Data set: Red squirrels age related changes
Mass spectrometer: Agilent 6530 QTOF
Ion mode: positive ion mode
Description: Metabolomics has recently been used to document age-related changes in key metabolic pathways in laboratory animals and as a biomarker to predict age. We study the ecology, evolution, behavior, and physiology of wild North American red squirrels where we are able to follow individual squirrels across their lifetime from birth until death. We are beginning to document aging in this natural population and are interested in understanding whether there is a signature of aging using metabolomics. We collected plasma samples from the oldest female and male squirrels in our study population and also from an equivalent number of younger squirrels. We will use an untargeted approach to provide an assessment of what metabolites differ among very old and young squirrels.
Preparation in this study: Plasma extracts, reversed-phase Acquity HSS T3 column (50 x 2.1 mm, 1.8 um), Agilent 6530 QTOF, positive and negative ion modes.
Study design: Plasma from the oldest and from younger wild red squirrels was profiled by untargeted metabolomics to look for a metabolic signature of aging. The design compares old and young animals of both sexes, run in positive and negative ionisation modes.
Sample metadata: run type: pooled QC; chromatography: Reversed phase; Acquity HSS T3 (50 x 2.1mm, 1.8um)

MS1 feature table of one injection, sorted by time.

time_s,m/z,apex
1540,820.075,2.7e3
1540,868.562,2.7e3
1540,812.086,5.7e3
1540,815.091,3.8e3
1541,396.764,7.1e3
1541,760.599,3.1e3
1541,890.537,3.1e3
1542,791.062,5.5e3
1542,872.569,3.5e3
1542,819.072,2.5e3
1543,421.772,4.7e3
1543,809.087,6.3e3
1543,818.074,3.5e3
1544,799.597,8.2e3
1544,339.183,8.2e3
1544,816.576,7.8e3
1544,435.283,4.6e3
1545,341.181,3.8e3
1545,801.093,3.0e3
1545,810.079,2.5e3
1545,414.785,9.6e3
1545,841.608,3.1e3
1546,405.789,8.4e3
1546,415.778,2.9e3
1546,769.554,2.5e3
1546,768.552,5.3e3
1546,803.097,3.0e3
1546,805.672,2.5e3
1547,811.094,1.3e4
1547,779.066,4.8e3
1547,438.792,3.1e3
1547,384.765,7.6e3
1547,890.545,3.2e3
1548,860.613,1.1e4
1548,872.573,3.6e3
1548,929.543,3.3e3
1549,786.605,1.1e4
1549,813.651,1.1e4
1549,834.640,1.5e4
1549,822.627,1.1e4
1549,425.310,7.0e3
1549,835.629,5.5e3
1549,761.644,4.9e3
1550,930.544,2.6e3
1550,868.560,6.5e3
1550,783.616,3.9e3
1550,434.296,2.7e3
1551,844.615,6.6e3
1551,689.517,5.5e3
1551,864.623,2.5e3
1551,802.592,5.3e3
1551,784.593,4.1e3
1551,205.989,2.5e3
1552,776.596,4.5e3
1552,806.575,3.1e3
1552,214.987,3.0e3
1552,804.577,2.9e3
1552,878.714,2.9e3
1552,885.596,2.8e3
1552,780.582,8.9e3
1552,878.579,3.8e3
1552,811.086,3.7e3
1552,870.562,3.4e3
1553,820.619,1.4e4
1553,842.602,8.4e3
1553,884.606,4.2e3
1553,799.624,4.1e3
1553,803.600,3.3e3
1553,863.622,3.1e3
1553,185.990,2.9e3
1553,665.510,3.8e3
1554,828.626,2.5e3
1554,760.609,4.7e3
1554,831.686,2.8e3
1555,645.309,2.7e3
1555,778.575,9.5e3
1555,817.643,6.1e3
1555,800.581,5.0e3
1555,853.682,3.1e3
1556,827.633,5.8e3
1556,832.599,5.4e3
1556,849.616,5.3e3
1556,406.301,4.7e3
1556,797.630,5.2e3
1556,872.608,4.4e3
1556,878.726,3.0e3
1556,783.592,2.5e3
1557,850.626,5.1e3
1557,610.539,2.8e3
1557,575.505,3.3e3
1558,848.614,9.1e3
1558,832.592,4.6e3
1558,916.558,3.0e3
1558,434.782,2.4e3
1559,826.629,9.6e3
1559,955.556,3.4e3
1559,898.581,3.1e3
1559,435.781,3.0e3
1559,834.095,3.0e3
1559,906.554,3.0e3
1559,365.198,2.6e3
1559,909.546,2.4e3
1559,619.294,1.0e4
1559,834.103,2.9e3
1561,841.627,2.7e3
1561,438.792,8.3e3
1561,918.564,5.1e3
1561,849.109,3.6e3
1561,158.999,3.0e3
1561,777.609,2.8e3
1563,878.700,2.7e3
1564,904.596,4.2e3
1565,665.512,1.2e4
1565,799.657,1.1e4
1565,821.635,8.0e3
1565,419.308,2.4e3
1565,894.572,9.5e3
1565,648.327,3.6e3
1566,802.626,1.2e4
1566,825.618,5.0e3
1566,990.545,3.0e3
1566,804.600,2.5e3
1567,822.637,1.3e4
1567,844.619,9.9e3
1567,647.325,8.8e3
1567,534.393,3.2e3
1567,905.596,2.7e3
1568,803.618,5.0e3
1568,780.587,1.3e4
1568,290.926,2.4e3
1569,806.643,6.2e3
1569,144.970,2.7e3
1569,409.773,2.5e3
1569,419.299,2.4e3
1569,290.930,2.4e3
1570,798.635,1.5e4
1570,820.619,1.3e4
1570,864.648,4.7e3
1570,886.627,3.5e3
1570,305.020,2.5e3
1571,758.576,4.0e3
1571,418.795,2.7e3
1571,397.772,2.4e3
1572,594.583,9.5e3
1572,576.571,6.5e3
1572,778.573,5.7e3
1572,920.738,3.1e3
1572,756.591,1.4e4
1572,637.559,1.0e4
1572,329.243,6.0e3
1572,619.532,5.6e3
1572,657.488,3.2e3
1572,675.456,2.4e3
1573,601.520,1.5e4
1573,828.656,2.9e3
1573,714.454,2.7e3
1573,664.588,1.1e4
1573,748.621,1.1e4
1573,569.370,9.0e3
1573,770.604,7.4e3
1573,650.573,4.5e3
1574,772.620,7.3e3
1574,691.529,5.7e3
1574,800.666,4.5e3
1574,795.605,2.7e3
1575,834.628,2.5e3
1576,824.620,1.4e4
1576,901.732,3.0e3
1576,384.765,2.5e3
1576,653.480,9.8e3
1576,752.557,4.8e3
1576,846.746,3.9e3
1576,420.793,3.8e3
1577,730.575,1.1e4
1577,832.648,5.9e3
1577,185.108,2.7e3
1577,813.664,2.6e3
1577,185.988,3.3e3
1578,841.655,3.7e3
1578,412.781,2.4e3
1579,853.716,7.5e3
1580,144.971,2.6e3
1580,665.523,2.9e3
1581,637.487,1.4e4
1581,615.502,2.6e3
1582,214.987,3.2e3
1582,629.522,2.7e3
1583,182.970,6.9e3
1583,874.782,3.8e3
1583,139.982,3.0e3
1583,290.932,2.6e3
1583,126.985,5.0e3
1583,689.568,3.1e3
1583,854.714,2.5e3
1584,877.726,1.0e4
1584,909.785,3.6e3
1584,827.709,4.2e3
1584,272.949,2.9e3
1585,689.572,3.3e3
1585,167.067,2.7e3
1586,147.953,3.3e3
1587,188.979,2.8e3
1587,406.796,4.6e3
1587,185.109,2.6e3
1588,422.298,2.6e3
1588,862.628,6.6e3
1588,605.314,5.0e3
1589,442.810,2.8e3
1589,806.607,2.7e3
1589,407.296,2.6e3
1589,882.589,6.5e3
1589,846.636,6.4e3
1589,824.646,6.0e3
1589,867.613,5.0e3
1589,385.772,3.7e3
1589,841.650,3.2e3
1589,832.604,2.7e3
1590,754.572,7.9e3
1590,864.630,3.6e3
1590,812.634,3.6e3
1590,886.617,2.7e3
1590,871.612,2.6e3
1590,909.571,3.2e3
1591,591.495,5.0e3
1591,804.584,3.2e3
1591,782.596,5.4e3
1591,139.981,2.5e3
1592,863.630,3.9e3
1593,995.661,2.9e3
1593,827.702,4.6e3
1594,780.571,3.1e3
1594,642.559,2.4e3
1595,414.794,3.9e3
1596,619.296,3.3e3
1596,870.592,3.2e3
1596,893.632,3.7e3
1597,838.661,3.0e3
1597,185.107,2.4e3
1597,908.604,5.8e3
1597,893.623,4.2e3
1597,874.628,3.2e3
1597,436.305,2.9e3
1597,903.657,2.5e3
1598,435.306,4.8e3
1598,935.585,2.5e3
1599,691.529,1.3e4
1599,895.624,2.5e3
1599,618.579,2.7e3
1599,888.635,2.4e3
1600,605.477,3.5e3
1601,853.715,5.0e3
1601,850.634,3.1e3
1602,667.528,1.1e4
1602,866.671,2.4e3
1602,717.553,2.4e3
1603,662.606,1.4e4
1603,820.662,3.8e3
1604,829.695,3.6e3
1604,641.616,3.0e3
1606,878.731,5.1e3
1607,612.559,3.6e3
1607,317.243,2.9e3
1607,927.741,7.3e3
1607,749.551,6.0e3
1607,185.109,2.7e3
1608,877.726,8.1e3
1608,577.521,6.1e3
1608,272.949,3.0e3
1608,840.649,4.5e3
1608,822.717,2.5e3
1609,818.655,3.2e3
1610,428.304,2.5e3
1610,630.580,7.2e3
1610,824.657,3.3e3
1611,839.641,5.1e3
1611,782.600,4.8e3
1612,817.652,9.1e3
1613,427.802,4.5e3
1613,185.109,2.8e3
1613,815.689,2.4e3
1613,838.632,9.4e3
1614,667.529,1.1e4
1614,688.620,5.0e3
1614,850.781,2.4e3
1615,800.656,4.4e3
1616,167.069,3.1e3
1616,812.562,3.5e3
1617,758.601,4.8e3
1617,822.741,2.7e3
1617,919.736,6.3e3
1617,631.500,2.6e3
1618,909.789,3.0e3
1618,911.564,2.4e3
1619,879.735,3.2e3
1619,393.298,3.2e3
1619,786.604,3.1e3
1620,185.112,2.7e3
1620,139.982,2.7e3
1620,812.578,2.6e3
1621,158.998,3.9e3
1622,789.670,2.8e3
1624,601.339,3.1e3
1624,759.222,2.8e3
1624,763.182,2.8e3
1624,758.222,3.5e3
1624,601.344,2.6e3
1625,330.250,7.3e3
1625,339.290,3.5e3
1625,185.109,2.8e3
1626,603.535,1.3e4
1626,638.573,1.2e4
1626,652.587,3.6e3
1626,205.988,3.5e3
1626,659.505,3.3e3
1626,669.538,3.0e3
1626,666.605,1.1e4
1626,693.544,5.4e3
1627,822.751,2.7e3
1628,694.547,3.1e3
1628,115.959,2.4e3
1628,290.930,2.6e3
1630,879.736,2.4e3
1631,420.319,1.1e4
1631,815.697,2.5e3
1633,850.784,2.7e3
1636,128.982,2.8e3
1638,139.983,2.5e3
1638,866.673,1.2e4
1638,453.319,2.6e3
1639,888.645,5.8e3
1639,828.713,1.5e4
1639,122.978,2.8e3
1640,867.670,6.8e3
1640,867.677,5.7e3
1640,889.661,4.0e3
1640,452.809,3.9e3
1641,128.980,2.4e3
1642,829.716,5.2e3
1642,865.722,4.1e3
1644,393.297,3.8e3
1644,925.730,3.4e3
1645,185.109,2.6e3
1645,147.954,3.0e3
1647,864.647,8.6e3
1647,834.679,6.6e3
1647,865.685,5.4e3
1647,440.809,5.1e3
1647,654.639,2.4e3
1648,676.622,8.9e3
1648,835.681,4.2e3
1648,185.988,3.1e3
1648,305.018,2.9e3
1649,139.982,2.4e3
1650,866.723,3.1e3
1650,602.369,2.6e3
1651,610.352,4.1e3
1651,167.067,3.0e3
1652,631.531,3.5e3
1652,670.551,5.8e3
1654,128.984,2.6e3
1655,622.615,1.2e4
1655,604.603,6.9e3
1655,128.981,2.7e3
1655,667.669,2.5e3
1657,671.556,3.6e3
1658,205.989,2.8e3
1659,868.685,2.6e3
1660,185.108,2.9e3
1660,853.720,2.4e3
1662,901.736,2.5e3
1662,926.734,2.6e3
1663,185.112,2.7e3
1665,159.000,3.5e3
1666,865.725,4.2e3
1666,305.019,2.6e3
1666,290.928,2.6e3
1667,648.629,4.4e3
1667,205.987,3.2e3
1669,376.312,3.7e3
1669,185.109,2.8e3
1669,693.547,2.5e3
1670,290.926,2.6e3
1672,185.989,2.8e3
1672,185.112,2.7e3
1673,683.523,4.7e3
1676,128.983,2.6e3
1676,139.981,2.5e3
1678,290.931,2.6e3
1678,838.683,1.3e4
1678,427.327,1.2e4
1678,895.694,2.6e3
1682,633.510,2.8e3
1683,619.527,7.9e3
1685,670.571,5.7e3
1686,895.729,2.8e3
1686,290.931,2.6e3
1689,671.589,2.9e3
1691,902.731,2.4e3
1692,646.611,6.8e3
1693,624.627,2.4e3
